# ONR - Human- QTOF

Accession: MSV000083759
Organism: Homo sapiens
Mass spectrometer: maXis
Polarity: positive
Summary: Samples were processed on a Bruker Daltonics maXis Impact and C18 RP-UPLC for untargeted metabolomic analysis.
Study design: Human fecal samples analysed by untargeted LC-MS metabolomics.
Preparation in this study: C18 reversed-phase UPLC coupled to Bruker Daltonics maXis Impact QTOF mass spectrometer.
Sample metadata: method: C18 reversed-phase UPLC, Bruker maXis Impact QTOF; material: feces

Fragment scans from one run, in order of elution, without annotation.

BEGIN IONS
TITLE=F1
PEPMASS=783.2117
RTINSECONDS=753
173.153 2
763.524 5
763.865 7
764.195 4
764.529 2
764.868 2
779.521 1
781.522 3
783.212 100
END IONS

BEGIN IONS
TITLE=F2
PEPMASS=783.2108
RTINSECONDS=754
117.090 3
173.152 3
226.951 2
763.536 9
763.861 5
764.530 2
780.548 2
781.538 2
783.211 100
END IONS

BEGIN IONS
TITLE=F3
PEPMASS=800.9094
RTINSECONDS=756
159.041 41
173.153 100
231.198 52
253.100 48
428.299 45
782.867 64
783.203 98
783.550 67
797.050 49
797.442 50
797.507 88
798.223 72
798.522 40
798.832 42
END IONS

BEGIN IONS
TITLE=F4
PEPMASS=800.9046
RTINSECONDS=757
81.034 22
115.113 34
158.962 24
173.151 55
185.133 42
782.877 100
783.208 51
783.554 26
783.883 32
797.507 64
797.572 43
797.866 47
798.167 58
798.520 25
END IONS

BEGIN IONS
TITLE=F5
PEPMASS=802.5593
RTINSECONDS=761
173.154 1
408.276 1
782.870 1
783.205 2
783.547 1
799.562 1
802.559 100
END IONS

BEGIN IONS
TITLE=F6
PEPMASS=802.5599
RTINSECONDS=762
115.112 1
173.155 1
185.133 1
782.880 1
783.219 1
783.555 1
783.871 1
800.703 1
801.060 1
802.559 100
END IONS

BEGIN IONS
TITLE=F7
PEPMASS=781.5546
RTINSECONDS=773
763.524 57
764.194 62
778.196 64
778.523 98
778.670 80
778.836 69
779.023 93
779.282 100
779.555 93
779.811 57
END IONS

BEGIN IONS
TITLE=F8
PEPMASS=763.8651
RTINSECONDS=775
226.947 6
763.864 100
END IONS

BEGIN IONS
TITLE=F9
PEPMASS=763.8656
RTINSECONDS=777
181.084 8
226.950 9
761.469 6
763.862 100
END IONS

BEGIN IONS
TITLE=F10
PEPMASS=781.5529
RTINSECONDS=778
132.984 32
387.276 30
748.893 31
777.654 52
778.041 38
778.156 31
778.576 36
778.766 47
779.278 86
779.512 100
780.011 30
END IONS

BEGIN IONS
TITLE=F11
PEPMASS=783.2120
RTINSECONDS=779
81.030 1
117.093 1
173.153 2
231.195 2
313.206 1
768.717 1
779.516 1
783.212 100
END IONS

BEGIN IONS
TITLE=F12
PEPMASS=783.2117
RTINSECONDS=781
115.111 1
173.154 2
185.133 1
226.953 2
350.235 1
487.326 1
737.497 1
763.541 1
779.284 1
779.526 1
779.765 1
781.191 1
781.544 1
783.211 100
END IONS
